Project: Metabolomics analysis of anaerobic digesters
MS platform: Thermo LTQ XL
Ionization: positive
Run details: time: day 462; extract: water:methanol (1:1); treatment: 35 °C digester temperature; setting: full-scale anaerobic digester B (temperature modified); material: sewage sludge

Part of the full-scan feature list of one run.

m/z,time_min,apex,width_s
131.162,15.71,3.0e4,20
98.975,15.71,3.0e4,18
286.120,15.71,1.9e4,28
168.122,15.71,1.2e4,28
200.029,15.71,1.2e4,6
192.544,15.71,1.2e4,11
200.019,15.72,3.0e4,18
114.091,15.72,2.2e4,27
163.968,15.72,1.4e4,21
139.990,15.72,9.3e3,21
325.073,15.74,2.7e4,44
305.157,15.74,1.3e4,5
171.149,15.77,7.5e4,121
164.104,15.77,3.6e4,16
391.284,15.77,1.7e4,107
192.052,15.77,1.3e4,14
139.991,15.77,1.0e4,18
141.113,15.77,8.5e3,9
158.985,15.78,2.0e4,44
288.117,15.78,1.5e4,7
166.116,15.78,1.1e4,21
279.159,15.80,2.6e4,9
176.139,15.80,1.7e4,19
191.022,15.80,1.3e4,14
164.094,15.80,1.1e4,6
98.975,15.81,2.3e4,12
256.951,15.81,1.3e4,9
74.096,15.83,2.7e5,14
158.012,15.83,2.0e5,43
81.988,15.84,3.0e4,10
200.019,15.84,2.5e4,13
286.108,15.84,1.4e4,16
165.965,15.84,1.3e4,17
414.321,15.85,8.9e3,18
105.042,15.87,2.1e4,55
177.007,15.87,1.1e4,15
200.013,15.87,9.9e3,12
201.072,15.87,8.2e3,12
165.109,15.88,3.6e5,11
158.996,15.88,3.0e5,9
326.067,15.88,1.8e4,38
75.099,15.88,1.1e4,14
207.159,15.90,1.5e4,12
141.113,15.90,9.2e3,17
104.992,15.91,3.1e4,38
213.934,15.91,1.2e4,41
164.099,15.93,1.5e4,11
256.954,15.93,9.1e3,5
82.026,15.93,8.1e3,12
262.042,15.96,1.1e4,10
164.096,15.96,9.4e3,8
200.028,15.97,2.1e4,12
200.031,15.97,1.1e4,22
98.975,15.99,1.8e4,7
100.112,15.99,1.3e4,8
83.060,15.99,8.3e3,38
149.023,15.99,8.3e3,7
326.068,16.00,2.1e4,43
200.042,16.00,1.5e4,4
324.061,16.00,8.1e3,12
164.106,16.02,8.1e4,5
200.017,16.02,2.4e4,5
288.117,16.02,1.5e4,23
157.974,16.02,1.1e4,20
87.091,16.03,1.3e5,35
96.921,16.03,1.3e4,36
165.109,16.06,3.4e5,12
198.950,16.06,1.3e4,53
143.994,16.06,1.0e4,18
200.014,16.06,9.2e3,12
232.929,16.06,8.5e3,20
256.946,16.06,8.4e3,7
200.042,16.08,1.3e4,12
195.122,16.08,8.9e3,8
242.284,16.09,5.5e4,283
81.520,16.09,1.3e4,6
268.103,16.09,1.2e4,12
268.097,16.11,2.7e4,22
200.015,16.11,1.0e4,17
305.087,16.11,9.3e3,12
99.091,16.12,1.9e4,9
370.295,16.12,1.0e4,29
164.106,16.15,6.4e4,12
297.965,16.15,1.8e4,25
200.996,16.15,1.6e4,58
164.123,16.15,1.2e4,15
268.102,16.17,1.4e4,17
458.348,16.18,9.7e3,24
77.004,16.18,8.6e3,12
307.488,16.20,1.0e4,12
90.526,16.20,9.9e3,9
165.109,16.21,3.1e5,7
81.988,16.21,2.6e4,11
267.172,16.21,1.6e4,18
155.154,16.23,8.4e3,13
164.096,16.24,1.0e4,7
286.119,16.26,3.5e4,13
139.990,16.26,9.9e3,22
255.940,16.26,8.8e3,9
255.955,16.26,8.3e3,13
88.075,16.27,2.1e5,41
166.114,16.27,2.0e4,12
158.986,16.27,1.2e4,33
166.116,16.27,8.1e3,17
124.087,16.29,1.7e4,11
243.287,16.29,1.4e4,35
100.112,16.29,1.0e4,13
61.047,16.30,1.1e4,14
298.994,16.30,1.0e4,14
194.809,16.30,9.2e3,144
158.153,16.32,9.4e3,71
200.019,16.33,2.3e4,24
59.059,16.33,2.3e4,9
286.106,16.33,1.9e4,32
112.895,16.33,1.8e4,15
479.276,16.33,1.5e4,53
101.071,16.34,3.5e4,70
237.944,16.34,2.1e4,53
98.975,16.34,1.8e4,21
104.107,16.34,1.6e4,9
167.963,16.34,1.3e4,11
192.052,16.34,1.2e4,14
435.250,16.34,8.5e3,13
139.992,16.34,8.4e3,7
254.938,16.34,8.1e3,9
146.093,16.36,2.4e4,26
105.042,16.36,1.9e4,12
463.302,16.36,1.8e4,19
286.104,16.36,1.1e4,6
277.477,16.36,1.0e4,12
256.946,16.36,8.7e3,5
159.999,16.39,1.3e4,5
177.007,16.39,1.0e4,34
302.305,16.39,8.3e3,12
192.544,16.39,8.2e3,8
165.109,16.40,3.5e5,11
208.990,16.40,8.8e3,11
81.988,16.43,3.2e4,16
101.071,16.43,3.0e4,10
165.965,16.43,1.9e4,17
370.295,16.43,1.3e4,14
217.104,16.43,9.7e3,21
139.988,16.43,9.3e3,32
135.101,16.43,8.1e3,11
286.108,16.45,1.7e4,4
164.140,16.45,1.0e4,11
307.488,16.46,9.4e3,8
268.097,16.48,2.6e4,20
204.995,16.48,2.4e4,66
60.057,16.48,1.0e4,6
164.079,16.48,9.5e3,7
305.157,16.48,9.0e3,9
282.013,16.48,8.1e3,9
146.980,16.51,2.3e4,71
96.921,16.51,1.5e4,21
419.276,16.52,1.8e4,50
325.071,16.52,1.7e4,12
164.122,16.54,1.4e4,35
80.993,16.54,1.0e4,13
158.012,16.55,1.2e5,45
99.091,16.55,1.5e4,26
200.031,16.55,1.2e4,5
83.060,16.55,1.0e4,19
261.130,16.55,8.3e3,10
165.107,16.57,2.2e4,12
193.143,16.57,1.6e4,12
165.050,16.57,1.5e4,20
149.117,16.57,9.4e3,12
181.980,16.58,8.3e3,13
200.028,16.60,1.7e4,18
118.086,16.60,1.7e4,10
391.284,16.60,1.6e4,7
305.087,16.60,9.9e3,53
458.347,16.60,8.1e3,21
256.947,16.60,8.0e3,9
277.477,16.61,1.2e4,22
197.955,16.61,9.8e3,11
159.999,16.61,9.8e3,9
200.013,16.61,9.3e3,9
298.994,16.61,9.0e3,20
120.966,16.63,5.6e4,54
200.019,16.63,2.7e4,11
237.979,16.63,1.6e4,11
151.096,16.63,1.5e4,6
157.974,16.63,1.5e4,29
166.116,16.63,1.2e4,20
202.027,16.63,1.2e4,54
200.042,16.63,1.2e4,13
64.016,16.63,1.1e4,11
286.122,16.64,1.2e4,14
164.095,16.64,8.6e3,12
256.952,16.67,1.0e4,45
104.992,16.69,2.2e4,54
268.097,16.70,2.2e4,10
268.103,16.70,2.2e4,7
98.975,16.70,2.0e4,20
158.985,16.70,1.8e4,29
479.276,16.70,1.2e4,13
82.970,16.70,1.1e4,88
202.019,16.70,1.1e4,8
